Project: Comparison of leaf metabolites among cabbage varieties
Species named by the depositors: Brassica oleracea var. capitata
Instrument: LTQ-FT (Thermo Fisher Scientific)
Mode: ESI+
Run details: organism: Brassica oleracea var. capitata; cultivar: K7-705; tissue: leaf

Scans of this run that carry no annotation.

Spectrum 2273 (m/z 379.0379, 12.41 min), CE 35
309.9806  305 | 310.9842  1000

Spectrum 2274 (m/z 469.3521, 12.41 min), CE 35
235.2413  180 | 259.1199  186 | 279.0588  173 | 307.0646  452 | 338.1483  462 | 340.0427  160 | 344.9407  445 | 351.2098  519 | 355.6704  155 | 377.0056  272 | 379.2188  156 | 388.7676  328 | 402.7235  426 | 423.9122  153 | 432.9275  630 | 451.1933  1000 | 453.9714  168 | 460.2473  677

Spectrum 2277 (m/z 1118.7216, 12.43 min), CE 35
667.4111  1000

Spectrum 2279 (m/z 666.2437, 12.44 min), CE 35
210.2088  140 | 307.0559  168 | 339.7025  133 | 407.9738  83 | 458.7338  208 | 459.3511  85 | 487.3399  92 | 536.7551  126 | 554.3959  78 | 559.0276  118 | 607.9710  219 | 631.1589  113 | 638.2259  175 | 639.4254  146 | 646.9027  175 | 648.1131  495 | 648.8125  1000 | 651.4802  97

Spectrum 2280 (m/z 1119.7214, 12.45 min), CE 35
633.6152  1000

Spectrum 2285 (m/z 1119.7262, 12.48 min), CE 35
359.2412  611 | 683.4630  582 | 736.4116  521 | 939.1740  617 | 962.1520  228 | 983.8613  467 | 988.7880  433 | 1009.7572  284 | 1089.4119  1000

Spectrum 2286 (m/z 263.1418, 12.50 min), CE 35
132.1725  1000 | 217.0363  28 | 234.9703  25 | 245.0225  34

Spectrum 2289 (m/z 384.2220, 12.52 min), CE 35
132.1193  1000 | 253.0205  28

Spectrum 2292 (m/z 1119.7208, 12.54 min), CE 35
683.4257  623 | 702.9274  373 | 749.0646  619 | 956.6284  292 | 1076.3281  1000 | 1101.7834  350

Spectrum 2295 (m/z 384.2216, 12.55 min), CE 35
132.1029  1000 | 253.1358  34 | 366.0799  27

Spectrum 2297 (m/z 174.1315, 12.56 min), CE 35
90.0911  40 | 128.1035  150 | 129.1352  61 | 133.0508  221 | 146.0845  201 | 153.9760  1000 | 157.1418  417 | 159.1674  33 | 163.1523  164

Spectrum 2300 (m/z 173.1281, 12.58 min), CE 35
117.1092  48 | 127.0507  45 | 132.0802  584 | 145.1790  64 | 154.9829  177 | 156.0597  1000 | 164.1964  24

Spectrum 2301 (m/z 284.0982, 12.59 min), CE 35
152.0826  1000

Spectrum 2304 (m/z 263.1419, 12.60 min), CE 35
132.0979  1000 | 216.8230  29 | 234.8407  38 | 244.9725  42

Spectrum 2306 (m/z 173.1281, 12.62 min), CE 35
59.0441  31 | 127.1355  30 | 131.0519  32 | 132.0046  682 | 143.0622  21 | 145.1254  38 | 150.0951  55 | 152.0974  30 | 156.1401  1000

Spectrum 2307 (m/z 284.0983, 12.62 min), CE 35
152.0750  1000

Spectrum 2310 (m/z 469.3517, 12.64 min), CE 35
174.8313  792 | 217.1261  194 | 221.2570  481 | 231.0940  225 | 291.9482  239 | 307.2004  678 | 317.0239  446 | 325.0573  659 | 340.0864  1000 | 371.2939  268 | 377.2679  379 | 379.1002  311 | 397.2322  373 | 425.1223  304 | 428.1004  601 | 441.1889  328 | 450.5367  762 | 451.4328  647

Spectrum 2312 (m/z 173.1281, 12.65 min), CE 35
59.0667  32 | 127.1683  36 | 132.1215  771 | 150.0276  23 | 155.1306  159 | 156.2025  1000

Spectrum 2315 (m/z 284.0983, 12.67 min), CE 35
152.0854  1000 | 248.1056  25 | 266.1861  21

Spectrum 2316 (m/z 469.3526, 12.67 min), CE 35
235.1240  333 | 266.2062  247 | 289.1074  197 | 310.1014  525 | 313.1490  354 | 337.3836  266 | 338.1873  195 | 351.1372  502 | 364.0222  550 | 378.3242  1000 | 379.2672  343 | 391.0729  200 | 427.6851  833 | 441.1328  191 | 450.8159  765 | 452.0719  526 | 452.8338  265 | 460.1837  443

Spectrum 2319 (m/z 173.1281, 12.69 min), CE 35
115.0528  31 | 117.0557  47 | 127.1337  30 | 131.1696  71 | 132.0907  641 | 143.0644  25 | 145.1118  80 | 156.1815  1000

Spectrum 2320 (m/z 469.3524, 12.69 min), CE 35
213.1770  198 | 293.1380  305 | 307.1954  1000 | 337.2621  272 | 340.3122  799 | 353.2702  639 | 361.0636  462 | 379.1603  294 | 407.2148  196 | 423.0665  335 | 423.7449  423 | 427.7575  368 | 433.2237  251 | 437.7874  704 | 441.0464  624 | 450.9414  512 | 452.1591  259 | 453.0414  302

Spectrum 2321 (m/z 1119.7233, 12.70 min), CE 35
606.4092  99 | 890.3860  253 | 1087.6301  1000 | 1091.6560  382 | 1097.6562  724 | 1101.6787  240

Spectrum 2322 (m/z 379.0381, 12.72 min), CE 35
309.9818  312 | 310.9766  1000

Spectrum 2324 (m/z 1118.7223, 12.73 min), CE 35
602.4949  1000

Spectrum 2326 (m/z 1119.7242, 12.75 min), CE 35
649.5284  1000

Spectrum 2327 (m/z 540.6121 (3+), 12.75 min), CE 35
294.4080  128 | 320.0781  69 | 335.9486  1000 | 337.1272  214 | 343.1309  148 | 348.1301  153 | 373.8061  130 | 391.2275  134 | 411.1354  300 | 422.1593  151 | 443.2089  248 | 509.5054  156 | 522.1411  86 | 522.9554  116 | 582.9538  248 | 679.8246  101 | 697.0094  175 | 736.3416  891

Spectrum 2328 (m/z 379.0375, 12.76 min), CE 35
309.9629  295 | 310.9615  1000

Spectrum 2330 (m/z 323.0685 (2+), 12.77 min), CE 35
130.0642  997 | 131.0771  43 | 258.5365  563 | 259.1403  70 | 276.4299  48 | 285.6021  568 | 286.2419  31 | 291.6444  637 | 314.5651  905 | 315.2008  93 | 387.0205  1000 | 388.0458  110 | 396.0596  135 | 441.0285  194 | 498.1392  59 | 516.0741  847 | 517.1570  149 | 570.0670  96

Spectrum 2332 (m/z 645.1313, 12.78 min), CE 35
387.0711  820 | 441.1309  59 | 498.1171  102 | 516.1683  1000 | 570.1368  37 | 627.1780  310

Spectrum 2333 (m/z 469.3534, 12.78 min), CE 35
217.0000  202 | 276.9919  143 | 307.1206  429 | 331.1422  68 | 333.2797  159 | 340.1788  625 | 342.8526  474 | 349.1848  72 | 376.4175  105 | 378.9527  1000 | 388.8326  75 | 394.2781  114 | 403.1227  105 | 446.1636  219 | 449.0970  225 | 451.0733  656 | 452.2498  89 | 460.3889  134

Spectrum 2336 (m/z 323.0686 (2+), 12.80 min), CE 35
130.0899  878 | 131.1687  39 | 258.5911  461 | 259.2303  51 | 276.8723  32 | 285.6139  435 | 286.2537  28 | 291.5820  583 | 314.5529  744 | 315.1747  107 | 387.0548  1000 | 387.9982  99 | 396.0426  137 | 441.1344  114 | 498.0073  61 | 516.0522  610 | 517.1295  84 | 570.1392  131

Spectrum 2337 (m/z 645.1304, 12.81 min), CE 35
387.1718  763 | 441.1422  67 | 498.1727  94 | 516.1021  1000 | 570.1420  31 | 627.1417  285

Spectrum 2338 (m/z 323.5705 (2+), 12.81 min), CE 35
130.1517  1000 | 258.7329  612 | 268.2465  164 | 285.7408  583 | 291.7360  565 | 292.6318  51 | 314.4985  731 | 315.2451  362 | 387.0107  915 | 388.1462  257 | 389.1491  70 | 395.9659  110 | 441.0268  121 | 516.0849  702 | 517.0816  161 | 518.0616  85 | 570.0712  125 | 571.2480  66

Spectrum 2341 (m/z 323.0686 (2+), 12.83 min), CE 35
130.1251  904 | 131.1519  29 | 258.6852  536 | 276.5667  34 | 285.6315  635 | 291.5534  564 | 292.2042  126 | 314.5370  689 | 315.1795  113 | 387.0184  1000 | 388.0607  88 | 396.0787  95 | 412.9728  36 | 441.1588  120 | 498.0194  41 | 516.0721  735 | 517.0917  72 | 570.0203  130

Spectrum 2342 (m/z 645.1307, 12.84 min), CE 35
387.0397  802 | 441.1281  57 | 498.1738  92 | 516.0594  1000 | 570.1519  28 | 627.1118  304

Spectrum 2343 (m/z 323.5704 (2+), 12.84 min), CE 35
130.0934  1000 | 258.7231  592 | 268.2597  197 | 285.6880  550 | 286.6691  85 | 291.7156  591 | 292.7219  104 | 314.7027  951 | 315.7072  105 | 387.0711  983 | 388.0482  146 | 389.0334  137 | 396.0096  146 | 441.0130  138 | 516.0511  843 | 517.0740  161 | 518.1860  114 | 570.1096  113

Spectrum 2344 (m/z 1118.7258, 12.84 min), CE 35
1084.0593  1000

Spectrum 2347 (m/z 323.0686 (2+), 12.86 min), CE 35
130.1078  1000 | 131.1980  28 | 258.5688  665 | 285.5804  523 | 286.2605  85 | 291.6442  576 | 308.1039  22 | 314.5341  825 | 315.2375  126 | 387.0582  897 | 388.0605  70 | 395.9850  163 | 412.9886  31 | 441.0653  163 | 498.1632  51 | 516.1129  753 | 517.1359  105 | 570.0908  159

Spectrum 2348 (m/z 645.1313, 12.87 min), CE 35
387.0583  797 | 436.2460  22 | 441.0464  56 | 498.1578  99 | 516.0285  1000 | 570.1363  28 | 627.0643  283

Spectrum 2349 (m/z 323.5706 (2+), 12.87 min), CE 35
130.1413  1000 | 258.5482  411 | 259.2684  176 | 268.1947  430 | 285.5555  380 | 286.3026  154 | 291.7307  641 | 314.5322  586 | 315.2665  285 | 387.0275  913 | 388.0350  158 | 389.1604  105 | 396.0591  110 | 441.1080  69 | 516.0838  786 | 517.1002  175 | 518.0525  99 | 570.0463  105

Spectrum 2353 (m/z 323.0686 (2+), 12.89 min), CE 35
130.0575  954 | 131.0683  33 | 258.6379  589 | 262.3229  33 | 276.5932  41 | 285.6679  519 | 291.6415  642 | 308.1017  24 | 314.5138  784 | 315.2065  119 | 387.0631  1000 | 388.1289  82 | 396.0045  101 | 441.1312  138 | 498.1977  47 | 516.0870  687 | 517.0010  101 | 570.1774  110

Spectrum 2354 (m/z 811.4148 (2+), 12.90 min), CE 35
665.8043  62 | 666.5201  71 | 680.0909  469 | 681.0609  90 | 722.6714  136 | 736.5852  1000 | 737.4460  178 | 788.1154  195 | 792.8035  37 | 793.6750  74 | 801.6736  41 | 994.4680  41 | 1065.4988  67 | 1066.5557  37 | 1164.5228  150 | 1165.6036  112 | 1221.5891  67 | 1222.5245  51

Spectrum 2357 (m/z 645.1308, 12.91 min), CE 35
387.0146  764 | 436.1776  43 | 441.1280  39 | 498.0658  100 | 516.1414  1000 | 570.2189  22 | 627.1780  297

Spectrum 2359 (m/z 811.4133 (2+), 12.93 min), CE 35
666.1030  114 | 680.1252  445 | 680.9150  88 | 722.6984  121 | 727.6791  39 | 736.6177  1000 | 737.5060  131 | 788.1299  151 | 788.9254  42 | 793.2792  78 | 793.9694  38 | 801.7188  65 | 1065.5576  64 | 1066.4708  38 | 1164.5134  145 | 1165.5247  95 | 1221.5852  66 | 1222.5981  48

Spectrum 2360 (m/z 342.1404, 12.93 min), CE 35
180.1251  1000

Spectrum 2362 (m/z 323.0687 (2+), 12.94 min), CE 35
130.1303  932 | 131.1170  29 | 249.2242  23 | 258.6345  571 | 276.6310  54 | 285.5885  469 | 286.2018  80 | 291.6230  503 | 292.2434  103 | 314.5939  604 | 315.2209  97 | 387.0771  1000 | 388.1208  60 | 396.1540  85 | 441.0408  140 | 516.1368  706 | 517.1428  93 | 570.1786  95

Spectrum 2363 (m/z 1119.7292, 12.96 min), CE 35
843.1389  1000

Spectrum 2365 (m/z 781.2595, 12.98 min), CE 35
358.4053  1000 | 404.0510  192 | 500.1839  118 | 517.2567  558 | 539.6536  321 | 619.2463  196 | 663.1490  442 | 673.8953  563 | 681.4604  137 | 683.2908  743 | 697.4419  175 | 698.3964  99

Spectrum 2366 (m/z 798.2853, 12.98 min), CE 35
314.0108  72 | 365.8297  174 | 562.9505  137 | 600.1659  101 | 657.7880  1000 | 731.7093  72 | 732.8371  49 | 774.7300  39 | 780.0603  187 | 788.9278  424

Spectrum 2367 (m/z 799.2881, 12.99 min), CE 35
432.0864  149 | 649.9688  280 | 654.5162  518 | 659.8176  578 | 667.3657  669 | 701.2242  1000 | 741.3735  547

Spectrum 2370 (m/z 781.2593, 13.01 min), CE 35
310.1582  200 | 418.6768  253 | 506.2497  53 | 529.2283  206 | 553.2553  1000 | 619.3455  281 | 636.5074  215 | 647.4041  127 | 655.5112  116 | 663.5148  225 | 668.7912  154 | 683.1539  787 | 697.4200  93 | 763.3114  282 | 764.5752  168

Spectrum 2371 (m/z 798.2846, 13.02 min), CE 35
407.8723  158 | 459.2449  349 | 490.3628  141 | 514.7512  1000 | 608.5533  132 | 685.2068  357 | 723.9449  510 | 734.3055  234 | 765.2848  346 | 769.3042  349 | 779.6761  351

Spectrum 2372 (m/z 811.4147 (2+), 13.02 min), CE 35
666.2057  140 | 666.9907  51 | 680.1979  532 | 681.0289  122 | 723.0250  127 | 736.7888  1000 | 737.5635  231 | 788.4815  195 | 793.0932  52 | 793.9461  90 | 995.4156  35 | 1065.4752  45 | 1066.4681  61 | 1164.5518  107 | 1165.6040  154 | 1166.5928  55 | 1221.5668  37 | 1222.5317  65

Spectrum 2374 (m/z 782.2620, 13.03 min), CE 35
474.2875  450 | 617.0229  401 | 635.1463  321 | 636.4778  224 | 638.1888  677 | 651.2902  376 | 652.0273  1000 | 697.2433  83 | 699.4516  238 | 708.5444  215 | 759.6993  728 | 763.9378  476

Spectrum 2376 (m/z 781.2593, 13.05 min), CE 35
505.4483  535 | 529.0548  196 | 584.6515  123 | 648.2356  368 | 681.5126  260 | 697.5967  831 | 698.7331  702 | 699.7585  516 | 710.4501  103 | 716.6768  141 | 718.9974  442 | 762.7989  900 | 764.3254  1000

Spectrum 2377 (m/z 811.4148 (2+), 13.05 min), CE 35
666.1288  129 | 666.9612  41 | 680.1208  529 | 681.0110  81 | 722.6484  109 | 736.5991  1000 | 737.5035  205 | 788.1976  186 | 789.0779  54 | 793.1710  42 | 794.0836  60 | 801.7647  50 | 1065.5049  79 | 1066.5342  48 | 1164.5536  135 | 1165.4928  121 | 1221.5353  67 | 1222.5442  41

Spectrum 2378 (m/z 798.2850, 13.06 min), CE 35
423.1217  113 | 495.2861  577 | 659.7863  471 | 733.1974  237 | 780.4243  1000

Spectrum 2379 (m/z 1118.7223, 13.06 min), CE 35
1034.8513  1000

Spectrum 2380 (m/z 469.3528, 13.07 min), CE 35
187.8962  90 | 196.1474  107 | 289.1046  89 | 307.0559  1000 | 308.3711  194 | 340.0926  166 | 351.2128  99 | 403.7202  202 | 406.1703  172 | 410.2247  99 | 412.1958  97 | 420.2756  135 | 422.9256  135 | 426.1702  108 | 437.1492  253 | 451.0816  734 | 451.9496  155 | 460.8625  187
